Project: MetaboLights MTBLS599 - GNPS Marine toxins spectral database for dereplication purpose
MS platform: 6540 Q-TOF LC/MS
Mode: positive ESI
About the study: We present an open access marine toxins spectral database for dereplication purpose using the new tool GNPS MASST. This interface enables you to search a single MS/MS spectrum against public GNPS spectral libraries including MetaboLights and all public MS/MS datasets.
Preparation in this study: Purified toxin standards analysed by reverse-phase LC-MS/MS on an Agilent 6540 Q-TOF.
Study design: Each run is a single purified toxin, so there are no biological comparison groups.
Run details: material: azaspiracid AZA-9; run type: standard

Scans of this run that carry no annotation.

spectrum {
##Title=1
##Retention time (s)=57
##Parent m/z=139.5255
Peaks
62.928, 999
64.926, 436
65.038, 108
67.053, 130
77.038, 260
81.069, 212
84.080, 278
91.054, 153
102.091, 388
123.116, 149
}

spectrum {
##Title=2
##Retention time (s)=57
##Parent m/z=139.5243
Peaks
62.928, 999
64.927, 378
67.053, 115
77.038, 220
79.053, 117
81.069, 201
84.080, 251
91.053, 146
102.091, 407
123.116, 173
}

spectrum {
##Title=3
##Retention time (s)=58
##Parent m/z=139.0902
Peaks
62.929, 999
64.927, 342
67.054, 149
77.038, 162
79.053, 93
81.069, 242
84.080, 257
90.975, 165
102.091, 426
123.115, 202
}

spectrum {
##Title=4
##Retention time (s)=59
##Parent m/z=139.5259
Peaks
62.929, 999
64.927, 375
65.038, 117
77.037, 179
81.069, 241
84.081, 289
90.976, 147
91.052, 100
102.091, 349
123.116, 177
}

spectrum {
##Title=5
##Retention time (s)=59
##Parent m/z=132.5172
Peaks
62.929, 999
64.926, 487
67.053, 150
77.038, 229
79.054, 168
81.069, 288
84.080, 184
91.054, 152
102.091, 371
123.115, 257
}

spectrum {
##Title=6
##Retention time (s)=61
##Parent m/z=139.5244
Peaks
62.928, 999
64.926, 446
77.038, 271
79.053, 115
81.069, 214
84.080, 214
90.977, 136
91.054, 123
102.091, 265
123.115, 167
}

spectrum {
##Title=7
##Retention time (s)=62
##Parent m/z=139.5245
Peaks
62.929, 999
64.927, 476
67.053, 118
77.038, 214
79.053, 136
81.068, 180
84.080, 215
91.054, 142
102.091, 301
123.115, 148
}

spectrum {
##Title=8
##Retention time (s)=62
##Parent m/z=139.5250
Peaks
62.928, 999
64.926, 342
77.038, 215
79.054, 159
81.069, 243
84.080, 175
90.976, 96
91.054, 117
102.091, 227
123.116, 106
}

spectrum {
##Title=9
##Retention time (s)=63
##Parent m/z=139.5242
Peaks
62.929, 999
64.926, 428
65.038, 97
77.038, 299
79.054, 150
81.069, 187
84.080, 279
91.054, 205
102.090, 378
123.115, 134
}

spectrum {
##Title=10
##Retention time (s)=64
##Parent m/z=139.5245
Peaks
62.928, 999
64.927, 380
67.053, 73
77.039, 213
79.054, 68
81.069, 164
84.080, 170
90.976, 90
102.091, 329
123.116, 72
}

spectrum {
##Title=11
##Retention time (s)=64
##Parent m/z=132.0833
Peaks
62.928, 999
64.926, 352
67.055, 140
77.038, 250
79.054, 99
81.069, 114
84.080, 243
91.054, 111
102.090, 375
123.116, 152
}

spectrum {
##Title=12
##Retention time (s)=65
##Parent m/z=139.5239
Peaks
62.928, 999
64.926, 444
67.054, 162
77.037, 327
79.054, 220
81.069, 225
84.080, 271
91.053, 124
102.091, 363
123.116, 203
}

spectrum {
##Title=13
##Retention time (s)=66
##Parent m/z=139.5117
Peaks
62.923, 999
64.921, 405
67.048, 136
73.021, 97
77.030, 263
79.046, 143
81.061, 189
84.072, 156
90.968, 123
102.081, 378
}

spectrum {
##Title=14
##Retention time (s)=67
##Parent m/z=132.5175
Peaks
62.928, 999
64.926, 367
77.038, 219
79.053, 144
81.069, 225
84.080, 422
90.977, 109
91.054, 105
102.090, 493
123.115, 151
}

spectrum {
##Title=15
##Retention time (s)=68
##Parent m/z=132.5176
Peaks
62.929, 999
64.927, 441
67.054, 126
77.038, 264
79.054, 137
81.069, 220
84.080, 220
91.053, 153
102.091, 407
123.116, 154
}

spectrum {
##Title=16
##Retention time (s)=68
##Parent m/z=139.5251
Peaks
62.928, 999
64.927, 351
77.038, 204
79.053, 100
81.070, 140
84.080, 170
90.975, 122
91.054, 105
102.091, 396
123.116, 141
}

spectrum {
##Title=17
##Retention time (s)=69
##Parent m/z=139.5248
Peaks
62.928, 999
64.927, 388
77.038, 308
79.054, 132
81.069, 146
84.080, 163
90.975, 125
91.054, 112
102.091, 381
123.116, 155
}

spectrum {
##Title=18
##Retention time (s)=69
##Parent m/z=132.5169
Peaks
62.928, 999
64.926, 423
67.054, 144
73.028, 135
77.039, 241
79.053, 126
81.069, 140
84.079, 118
102.091, 291
123.116, 163
}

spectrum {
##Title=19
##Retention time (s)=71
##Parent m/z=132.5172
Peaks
62.928, 999
64.927, 390
67.053, 73
77.038, 163
81.070, 190
84.080, 166
87.044, 86
91.053, 114
102.090, 200
123.115, 150
}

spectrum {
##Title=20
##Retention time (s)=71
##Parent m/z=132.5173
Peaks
62.928, 999
64.926, 325
67.053, 166
77.038, 198
79.054, 144
81.069, 197
84.080, 171
91.054, 96
102.090, 202
123.115, 129
}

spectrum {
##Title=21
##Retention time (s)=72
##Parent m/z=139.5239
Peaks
62.928, 999
64.927, 371
77.038, 262
79.054, 161
81.069, 154
84.080, 195
90.975, 137
91.052, 109
102.090, 222
123.116, 113
}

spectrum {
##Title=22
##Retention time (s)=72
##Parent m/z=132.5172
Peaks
62.928, 999
64.926, 475
67.054, 113
77.038, 361
79.053, 140
81.069, 248
84.080, 160
91.053, 172
102.091, 279
123.114, 133
}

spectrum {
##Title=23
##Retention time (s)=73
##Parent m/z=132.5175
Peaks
62.929, 999
64.926, 341
65.038, 100
67.054, 109
77.037, 203
81.068, 122
84.080, 104
90.976, 119
91.052, 121
102.091, 207
}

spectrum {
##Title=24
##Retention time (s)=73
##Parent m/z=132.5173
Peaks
62.929, 999
64.926, 441
65.037, 95
67.054, 127
77.038, 212
81.068, 149
84.081, 185
91.054, 116
102.091, 179
123.115, 132
}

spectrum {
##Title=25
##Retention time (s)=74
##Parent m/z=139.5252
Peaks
62.928, 999
64.927, 416
67.053, 107
77.038, 305
79.054, 114
81.069, 205
84.080, 131
89.060, 97
102.091, 183
123.115, 149
}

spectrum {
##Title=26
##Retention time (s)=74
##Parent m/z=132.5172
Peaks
62.928, 999
64.927, 415
65.037, 111
77.038, 224
79.054, 147
81.068, 173
84.081, 198
90.976, 124
91.054, 129
102.090, 194
}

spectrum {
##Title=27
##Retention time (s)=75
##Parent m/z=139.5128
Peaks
62.923, 999
64.921, 486
67.047, 197
77.031, 231
79.047, 119
81.062, 183
84.073, 185
91.045, 138
102.081, 228
123.104, 104
}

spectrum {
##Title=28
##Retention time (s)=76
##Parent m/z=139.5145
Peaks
62.923, 999
64.921, 380
65.033, 77
67.048, 91
77.032, 198
79.048, 87
81.063, 139
84.074, 130
91.046, 126
102.082, 218
}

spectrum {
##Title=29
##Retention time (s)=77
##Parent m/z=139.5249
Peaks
62.928, 999
64.927, 360
65.038, 91
77.038, 306
79.054, 143
81.069, 168
84.080, 185
90.976, 126
91.054, 147
102.090, 148
}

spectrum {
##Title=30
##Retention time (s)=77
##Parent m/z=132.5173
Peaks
62.928, 999
64.927, 465
67.054, 110
77.038, 232
79.053, 121
81.070, 132
84.081, 117
90.975, 133
102.090, 130
123.115, 126
}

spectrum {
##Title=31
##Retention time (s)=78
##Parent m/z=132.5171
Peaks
62.928, 999
64.927, 373
77.038, 183
79.054, 100
81.070, 102
84.080, 126
90.976, 195
91.054, 151
102.090, 184
123.115, 118
}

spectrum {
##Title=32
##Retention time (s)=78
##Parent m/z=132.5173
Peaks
62.928, 999
64.927, 436
65.038, 102
67.053, 125
77.038, 272
79.053, 100
81.068, 200
84.080, 181
90.976, 132
102.090, 204
}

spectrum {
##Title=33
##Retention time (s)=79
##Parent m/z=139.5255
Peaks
62.928, 999
64.926, 365
65.038, 91
77.038, 201
79.054, 94
81.069, 124
84.080, 169
90.976, 117
102.091, 241
123.115, 135
}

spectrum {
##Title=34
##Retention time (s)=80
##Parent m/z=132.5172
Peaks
62.929, 999
64.927, 410
65.038, 91
67.053, 129
77.039, 161
81.070, 125
84.079, 191
90.976, 126
102.090, 175
123.117, 131
}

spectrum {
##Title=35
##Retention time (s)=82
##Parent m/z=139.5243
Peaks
62.928, 999
64.927, 423
65.039, 106
67.053, 101
77.038, 280
81.069, 176
84.080, 131
90.976, 95
91.054, 127
102.090, 160
}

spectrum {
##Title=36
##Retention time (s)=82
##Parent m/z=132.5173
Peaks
62.928, 999
64.926, 460
65.038, 112
67.053, 128
77.038, 218
79.053, 104
81.070, 184
91.053, 126
102.091, 167
123.114, 89
}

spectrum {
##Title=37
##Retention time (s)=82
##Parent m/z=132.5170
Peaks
62.929, 999
64.927, 476
67.053, 114
77.038, 205
79.053, 86
81.069, 152
84.080, 147
89.058, 104
91.053, 106
102.091, 156
}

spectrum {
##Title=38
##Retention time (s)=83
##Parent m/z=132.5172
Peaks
62.928, 999
64.927, 457
65.038, 106
67.053, 111
77.038, 198
79.053, 103
81.068, 123
84.080, 202
90.976, 99
102.091, 220
}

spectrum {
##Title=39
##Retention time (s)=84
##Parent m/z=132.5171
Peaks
62.929, 999
64.927, 418
65.039, 146
67.053, 102
77.038, 260
79.054, 159
81.069, 189
84.080, 191
91.053, 119
102.091, 147
}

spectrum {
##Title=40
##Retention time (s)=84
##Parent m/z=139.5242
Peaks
62.929, 999
64.927, 396
67.053, 93
77.038, 241
79.054, 103
81.069, 150
84.080, 112
90.976, 98
91.053, 125
102.090, 153
}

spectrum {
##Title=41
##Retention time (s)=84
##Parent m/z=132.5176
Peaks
62.928, 999
64.926, 319
65.038, 109
77.038, 264
79.054, 118
81.070, 103
84.081, 212
90.976, 126
91.053, 132
102.091, 153
}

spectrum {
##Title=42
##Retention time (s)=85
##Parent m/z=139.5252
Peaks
62.928, 999
64.927, 498
67.053, 88
77.038, 285
79.054, 112
81.069, 139
84.080, 125
90.975, 122
102.090, 101
123.116, 103
}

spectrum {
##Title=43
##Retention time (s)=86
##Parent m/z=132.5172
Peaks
62.929, 999
64.926, 534
67.052, 137
77.038, 279
81.069, 174
84.081, 114
90.977, 105
91.054, 151
102.090, 165
123.115, 113
}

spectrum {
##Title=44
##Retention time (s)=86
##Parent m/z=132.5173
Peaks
62.929, 999
64.926, 432
67.054, 148
77.038, 313
79.054, 95
81.070, 112
84.080, 82
90.976, 113
91.053, 121
102.090, 210
}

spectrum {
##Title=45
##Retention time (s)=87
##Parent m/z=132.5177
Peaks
62.929, 999
64.926, 388
65.038, 99
77.038, 249
81.069, 164
84.080, 132
90.976, 122
91.054, 109
102.091, 145
123.115, 142
}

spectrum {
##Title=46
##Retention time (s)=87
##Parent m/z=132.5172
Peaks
62.928, 999
64.927, 379
65.037, 114
77.038, 285
79.053, 112
81.069, 146
84.080, 108
91.053, 145
102.091, 187
123.116, 148
}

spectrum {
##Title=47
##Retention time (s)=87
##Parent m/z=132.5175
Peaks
62.928, 999
64.927, 427
67.053, 182
77.038, 377
79.053, 161
84.080, 113
90.976, 119
91.053, 140
102.091, 114
123.116, 104
}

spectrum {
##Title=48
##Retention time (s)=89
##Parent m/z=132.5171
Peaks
62.928, 999
64.927, 376
67.054, 102
77.038, 258
79.054, 148
81.070, 124
84.080, 143
90.975, 127
91.053, 149
123.116, 118
}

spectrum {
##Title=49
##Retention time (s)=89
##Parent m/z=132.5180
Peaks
62.928, 999
64.926, 458
65.038, 90
72.937, 97
77.038, 245
79.053, 88
81.069, 85
84.080, 120
91.053, 97
102.090, 140
}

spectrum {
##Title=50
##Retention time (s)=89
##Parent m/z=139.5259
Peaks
62.928, 999
64.927, 369
65.038, 136
77.038, 294
79.052, 102
81.069, 92
90.975, 97
91.054, 103
102.091, 144
123.116, 121
}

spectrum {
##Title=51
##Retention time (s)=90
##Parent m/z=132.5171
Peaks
62.928, 999
64.926, 429
77.039, 261
79.054, 113
80.946, 97
81.069, 198
84.080, 113
90.976, 142
91.053, 156
102.090, 120
}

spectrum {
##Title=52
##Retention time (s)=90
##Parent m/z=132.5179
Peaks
62.928, 999
64.927, 375
65.038, 93
77.038, 248
79.053, 106
81.069, 173
84.081, 135
91.054, 111
102.091, 107
123.116, 120
}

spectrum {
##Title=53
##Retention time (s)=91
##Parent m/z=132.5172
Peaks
62.928, 999
64.927, 333
65.038, 97
70.064, 96
77.038, 186
79.054, 138
81.070, 115
90.976, 115
91.053, 144
102.089, 112
}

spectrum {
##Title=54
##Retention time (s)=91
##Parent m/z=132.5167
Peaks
62.929, 999
64.926, 409
67.053, 198
77.038, 297
79.054, 98
81.070, 207
84.081, 158
90.977, 172
91.054, 147
102.090, 180
}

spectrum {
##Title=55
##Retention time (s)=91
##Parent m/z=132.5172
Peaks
62.928, 999
64.926, 456
65.038, 110
67.054, 109
77.038, 189
79.054, 139
81.069, 98
84.080, 119
91.054, 113
102.090, 154
}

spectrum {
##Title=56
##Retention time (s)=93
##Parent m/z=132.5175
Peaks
62.928, 999
64.926, 415
67.054, 104
77.038, 258
79.053, 143
81.069, 112
90.976, 123
91.053, 133
102.091, 154
122.924, 89
}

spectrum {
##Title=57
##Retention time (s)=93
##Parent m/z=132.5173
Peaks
62.929, 999
64.927, 382
65.038, 108
67.054, 137
77.038, 257
81.069, 181
84.080, 118
90.976, 122
91.054, 130
102.090, 135
}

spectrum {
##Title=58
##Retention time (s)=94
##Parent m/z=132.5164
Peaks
62.928, 999
64.927, 347
67.054, 171
77.038, 255
79.054, 170
81.069, 196
84.080, 116
90.976, 101
91.053, 153
102.091, 157
}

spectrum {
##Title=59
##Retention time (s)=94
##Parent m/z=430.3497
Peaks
62.928, 999
64.926, 357
67.054, 145
77.038, 249
79.053, 131
81.069, 174
84.080, 119
90.975, 134
91.053, 132
102.090, 155
}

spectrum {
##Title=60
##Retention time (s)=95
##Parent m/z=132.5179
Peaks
62.929, 999
64.927, 430
65.038, 97
67.053, 150
77.038, 310
81.069, 158
84.080, 114
90.977, 110
91.053, 126
102.090, 112
}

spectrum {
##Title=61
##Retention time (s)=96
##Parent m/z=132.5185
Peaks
62.928, 999
64.927, 325
67.053, 121
77.038, 219
79.055, 160
81.069, 122
84.081, 138
90.976, 127
91.053, 135
102.090, 120
}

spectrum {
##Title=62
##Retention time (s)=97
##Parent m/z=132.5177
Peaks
62.929, 999
64.927, 400
67.053, 133
77.038, 237
79.053, 129
81.069, 152
84.080, 119
90.976, 111
91.054, 137
102.091, 190
}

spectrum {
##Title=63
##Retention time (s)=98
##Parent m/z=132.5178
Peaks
62.928, 999
64.927, 388
67.053, 108
77.038, 193
79.053, 155
84.080, 129
89.059, 113
90.976, 153
91.053, 117
102.090, 111
}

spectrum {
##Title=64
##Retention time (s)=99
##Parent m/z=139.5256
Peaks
62.929, 999
64.927, 403
65.039, 99
77.038, 189
79.054, 91
81.070, 131
84.080, 104
90.975, 115
91.053, 160
102.090, 117
}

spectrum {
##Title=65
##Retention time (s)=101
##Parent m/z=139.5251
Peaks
62.928, 999
64.927, 385
67.053, 111
77.038, 243
79.053, 111
81.069, 103
84.081, 103
89.060, 77
91.053, 143
102.091, 114
}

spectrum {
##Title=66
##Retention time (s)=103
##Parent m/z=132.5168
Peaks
62.928, 999
64.926, 426
65.038, 167
67.054, 101
77.038, 303
79.054, 115
81.069, 115
84.080, 138
91.053, 127
123.116, 104
}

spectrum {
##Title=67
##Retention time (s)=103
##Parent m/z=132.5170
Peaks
62.929, 999
64.927, 477
67.053, 96
77.038, 319
79.054, 169
81.069, 154
84.080, 99
90.976, 122
91.054, 158
102.090, 144
}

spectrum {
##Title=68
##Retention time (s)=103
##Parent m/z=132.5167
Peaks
62.929, 999
64.926, 377
67.053, 93
77.038, 229
79.054, 204
81.069, 152
84.080, 83
90.976, 110
91.054, 130
102.091, 131
}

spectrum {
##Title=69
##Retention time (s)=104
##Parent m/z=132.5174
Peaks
62.928, 999
64.927, 386
67.053, 183
77.038, 211
79.054, 105
81.068, 108
84.081, 133
90.974, 105
91.054, 123
102.091, 113
}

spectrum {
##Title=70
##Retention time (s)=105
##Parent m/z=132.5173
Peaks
62.928, 999
64.927, 405
67.053, 78
77.038, 282
79.054, 215
81.069, 144
84.081, 131
90.976, 98
91.053, 193
102.089, 115
}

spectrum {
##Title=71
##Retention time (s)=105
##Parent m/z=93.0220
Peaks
62.928, 999
64.927, 367
65.038, 113
67.054, 119
77.037, 266
79.055, 165
81.069, 99
84.080, 97
90.976, 103
91.053, 186
}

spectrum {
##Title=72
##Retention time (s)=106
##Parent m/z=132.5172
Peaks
62.928, 999
64.926, 402
65.037, 82
67.051, 89
77.038, 205
81.068, 174
84.080, 90
90.977, 98
91.053, 114
102.090, 89
}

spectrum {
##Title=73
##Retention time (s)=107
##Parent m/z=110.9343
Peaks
62.923, 999
64.920, 360
65.032, 90
77.030, 220
79.046, 104
81.061, 118
84.072, 85
90.967, 136
91.046, 161
102.081, 108
}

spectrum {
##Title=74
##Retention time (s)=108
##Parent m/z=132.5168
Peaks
62.929, 999
64.927, 403
65.038, 116
77.038, 207
79.053, 169
81.069, 109
84.080, 122
91.054, 105
102.090, 195
123.116, 111
}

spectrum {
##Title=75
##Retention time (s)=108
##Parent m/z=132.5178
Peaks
62.929, 999
64.927, 351
65.038, 96
67.054, 112
77.038, 276
79.054, 126
81.069, 182
84.079, 102
91.054, 153
102.090, 144
}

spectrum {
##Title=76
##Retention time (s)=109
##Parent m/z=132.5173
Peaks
62.929, 999
64.926, 464
67.054, 95
72.936, 114
77.038, 256
79.053, 171
84.080, 136
90.977, 112
91.054, 207
102.091, 181
}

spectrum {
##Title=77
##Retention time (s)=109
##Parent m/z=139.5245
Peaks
62.928, 999
64.927, 322
65.038, 94
77.038, 245
79.054, 163
81.068, 108
90.975, 150
91.054, 134
102.090, 86
123.116, 88
}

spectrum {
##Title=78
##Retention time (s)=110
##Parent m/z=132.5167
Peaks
62.928, 999
64.926, 438
65.038, 114
67.053, 136
77.038, 348
79.053, 207
81.070, 189
84.081, 131
91.053, 167
102.091, 133
}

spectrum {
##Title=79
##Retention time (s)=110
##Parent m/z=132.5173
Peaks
62.928, 999
64.927, 350
65.038, 118
67.054, 146
77.038, 298
79.054, 175
84.080, 142
90.976, 165
91.053, 158
102.090, 139
}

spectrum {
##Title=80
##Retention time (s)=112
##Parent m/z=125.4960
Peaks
62.928, 999
64.926, 314
65.038, 128
67.053, 112
77.037, 221
79.054, 146
81.069, 170
90.975, 114
91.054, 143
123.116, 120
}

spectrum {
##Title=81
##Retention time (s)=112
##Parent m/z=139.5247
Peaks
62.928, 999
64.927, 377
65.037, 92
67.053, 153
77.038, 291
81.070, 127
84.079, 139
89.059, 107
91.053, 153
102.091, 174
}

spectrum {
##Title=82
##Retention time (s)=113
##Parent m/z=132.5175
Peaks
62.929, 999
64.927, 399
67.053, 128
77.038, 229
79.053, 104
81.070, 169
84.080, 103
90.976, 112
91.053, 149
102.090, 105
}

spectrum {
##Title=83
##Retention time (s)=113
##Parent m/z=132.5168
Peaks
62.928, 999
64.927, 390
67.053, 150
77.038, 299
79.053, 136
84.079, 99
89.058, 89
90.976, 120
91.053, 122
102.090, 113
}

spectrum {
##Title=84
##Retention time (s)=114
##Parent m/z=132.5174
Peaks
62.928, 999
64.927, 361
65.038, 140
67.053, 116
77.038, 285
79.054, 122
81.068, 180
84.079, 153
91.053, 185
102.090, 132
}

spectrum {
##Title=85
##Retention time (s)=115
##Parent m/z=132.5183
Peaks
62.928, 999
64.927, 412
67.053, 115
77.038, 301
79.053, 148
81.069, 159
84.081, 107
90.976, 115
91.053, 143
102.090, 155
}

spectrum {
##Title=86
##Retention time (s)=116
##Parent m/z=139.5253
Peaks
62.928, 999
64.926, 395
77.038, 292
79.054, 182
81.069, 136
84.080, 109
90.976, 156
91.054, 93
93.069, 95
123.079, 90
}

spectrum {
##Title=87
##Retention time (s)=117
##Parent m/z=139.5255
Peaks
62.928, 999
64.927, 354
65.038, 152
67.053, 155
77.038, 267
79.054, 190
81.069, 120
84.080, 139
89.058, 108
102.090, 112
}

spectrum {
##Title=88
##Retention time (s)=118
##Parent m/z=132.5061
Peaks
62.923, 999
64.921, 337
67.048, 90
77.032, 291
79.047, 168
81.063, 114
84.073, 135
90.968, 118
91.045, 180
102.083, 142
}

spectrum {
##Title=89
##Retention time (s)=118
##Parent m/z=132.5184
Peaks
62.929, 999
64.926, 364
65.038, 108
67.054, 160
77.038, 380
81.069, 190
84.081, 113
89.059, 113
91.054, 122
102.091, 132
}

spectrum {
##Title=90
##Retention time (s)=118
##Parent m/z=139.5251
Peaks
62.928, 999
64.926, 350
67.054, 155
77.038, 210
79.054, 164
81.069, 139
84.080, 100
90.976, 123
91.053, 119
102.091, 146
}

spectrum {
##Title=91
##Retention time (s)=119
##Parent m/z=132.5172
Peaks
62.928, 999
64.927, 360
65.038, 91
67.053, 107
77.038, 332
79.054, 197
81.069, 102
90.976, 134
91.054, 114
102.091, 138
}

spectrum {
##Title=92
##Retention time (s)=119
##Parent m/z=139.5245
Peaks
62.928, 999
64.927, 430
67.054, 144
77.038, 301
79.054, 173
81.070, 222
84.080, 181
91.053, 167
102.091, 203
123.116, 159
}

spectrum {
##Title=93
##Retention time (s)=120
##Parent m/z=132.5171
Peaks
62.929, 999
64.927, 370
67.054, 103
77.038, 276
79.054, 185
81.069, 145
84.080, 123
90.976, 138
91.055, 193
102.091, 120
}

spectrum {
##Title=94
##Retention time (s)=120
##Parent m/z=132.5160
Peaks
62.928, 999
64.927, 363
67.053, 98
77.038, 363
79.053, 145
81.070, 131
90.976, 94
91.053, 145
102.091, 121
123.116, 96
}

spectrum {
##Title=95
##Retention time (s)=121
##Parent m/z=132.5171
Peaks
62.929, 999
64.927, 343
67.053, 150
77.038, 239
79.054, 123
81.069, 130
84.080, 145
91.054, 165
102.090, 129
123.116, 115
}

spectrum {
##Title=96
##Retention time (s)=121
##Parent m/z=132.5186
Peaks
62.929, 999
64.927, 387
67.054, 172
77.038, 304
79.055, 119
81.069, 130
89.060, 121
90.976, 105
91.054, 147
102.090, 144
}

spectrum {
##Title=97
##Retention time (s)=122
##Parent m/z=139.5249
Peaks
62.929, 999
64.927, 302
65.038, 116
67.053, 121
77.038, 330
79.053, 141
81.070, 131
84.079, 135
90.975, 115
102.091, 128
}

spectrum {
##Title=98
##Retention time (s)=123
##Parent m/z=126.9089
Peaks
62.923, 999
64.921, 482
65.032, 129
67.047, 160
77.031, 280
79.047, 154
81.062, 139
84.073, 113
91.046, 216
102.082, 171
}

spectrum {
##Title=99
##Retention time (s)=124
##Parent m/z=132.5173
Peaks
62.928, 999
64.926, 408
65.038, 152
67.053, 227
77.038, 288
79.053, 127
81.069, 164
90.976, 137
91.054, 120
102.091, 136
}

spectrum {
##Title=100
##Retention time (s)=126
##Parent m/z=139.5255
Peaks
62.928, 999
64.927, 390
67.054, 149
77.038, 275
79.054, 163
81.069, 168
84.080, 153
90.975, 132
91.054, 194
102.090, 191
}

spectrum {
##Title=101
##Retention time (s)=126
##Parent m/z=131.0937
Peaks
62.929, 999
64.926, 376
65.038, 180
77.038, 301
79.054, 164
81.070, 158
84.079, 126
90.976, 135
91.054, 183
102.090, 179
}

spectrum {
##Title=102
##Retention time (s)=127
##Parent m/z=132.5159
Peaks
62.929, 999
64.927, 427
67.053, 178
73.028, 153
77.038, 323
79.054, 193
81.068, 180
84.080, 171
102.090, 184
123.116, 160
}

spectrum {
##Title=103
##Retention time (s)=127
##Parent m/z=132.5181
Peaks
62.928, 999
64.927, 412
67.053, 166
77.038, 347
79.054, 131
81.069, 135
84.080, 156
91.054, 189
102.090, 179
123.116, 132
}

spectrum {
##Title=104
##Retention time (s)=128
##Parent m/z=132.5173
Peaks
62.928, 999
64.927, 446
67.054, 136
77.039, 237
79.053, 199
81.069, 133
84.080, 191
90.976, 165
91.054, 180
102.091, 174
}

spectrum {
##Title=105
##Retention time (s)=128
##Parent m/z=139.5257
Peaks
62.928, 999
64.927, 400
67.054, 146
77.038, 326
79.053, 133
81.070, 217
84.080, 133
91.053, 160
102.091, 182
123.116, 123
}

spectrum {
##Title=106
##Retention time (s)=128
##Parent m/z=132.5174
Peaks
62.928, 999
64.926, 398
77.037, 219
79.054, 122
81.069, 131
84.080, 127
90.975, 128
91.053, 133
102.090, 206
123.117, 134
}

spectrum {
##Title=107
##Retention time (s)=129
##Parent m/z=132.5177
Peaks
62.929, 999
64.927, 422
67.053, 158
77.038, 389
79.053, 151
81.070, 203
84.080, 162
90.976, 128
91.053, 167
102.092, 168
}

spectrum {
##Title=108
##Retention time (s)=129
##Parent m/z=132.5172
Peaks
62.928, 999
64.926, 349
65.038, 150
67.054, 160
77.038, 364
79.054, 176
81.069, 170
84.080, 212
89.059, 162
91.054, 147
}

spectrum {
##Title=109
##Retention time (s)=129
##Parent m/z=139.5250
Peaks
62.928, 999
64.927, 442
67.053, 179
77.037, 227
79.054, 201
81.069, 171
84.080, 129
91.054, 186
102.090, 189
123.116, 203
}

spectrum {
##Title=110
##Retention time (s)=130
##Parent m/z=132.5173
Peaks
62.928, 999
64.927, 482
65.038, 151
67.053, 152
77.038, 312
79.054, 168
81.069, 141
84.080, 144
91.053, 192
102.091, 159
}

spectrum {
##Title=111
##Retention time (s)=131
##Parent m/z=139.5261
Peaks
62.928, 999
64.927, 412
67.054, 187
77.038, 375
81.070, 160
84.079, 147
91.054, 127
93.069, 124
102.090, 205
123.116, 178
}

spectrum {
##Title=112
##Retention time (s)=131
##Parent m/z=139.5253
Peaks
62.929, 999
64.926, 403
67.054, 132
77.038, 292
79.054, 249
81.070, 161
84.081, 164
89.058, 145
91.053, 160
102.091, 204
}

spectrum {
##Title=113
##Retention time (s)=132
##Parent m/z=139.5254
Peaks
62.929, 999
64.926, 355
67.054, 152
77.038, 295
81.069, 170
84.081, 134
90.977, 123
91.053, 174
102.091, 136
123.116, 130
}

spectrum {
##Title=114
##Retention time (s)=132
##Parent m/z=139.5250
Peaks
62.929, 999
64.927, 432
67.053, 162
77.038, 373
79.054, 181
81.070, 149
84.080, 154
91.054, 198
102.091, 176
123.116, 133
}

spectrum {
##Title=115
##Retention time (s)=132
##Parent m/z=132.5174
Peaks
62.929, 999
64.927, 536
67.054, 168
77.037, 276
79.053, 249
81.069, 155
84.080, 173
90.975, 171
91.054, 185
102.091, 200
}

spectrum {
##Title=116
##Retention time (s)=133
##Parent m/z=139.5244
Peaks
62.928, 999
64.926, 430
65.038, 128
67.054, 128
77.038, 329
79.053, 139
81.069, 148
84.080, 154
91.053, 191
102.091, 168
}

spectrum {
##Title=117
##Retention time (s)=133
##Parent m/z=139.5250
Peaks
62.928, 999
64.926, 397
77.038, 408
79.054, 236
81.069, 197
84.080, 176
90.976, 127
91.053, 194
102.090, 184
123.117, 182
}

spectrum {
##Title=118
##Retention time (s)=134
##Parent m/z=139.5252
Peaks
62.928, 999
64.927, 417
65.038, 106
67.053, 121
77.038, 266
79.053, 138
81.070, 194
90.976, 142
91.053, 153
102.091, 167
}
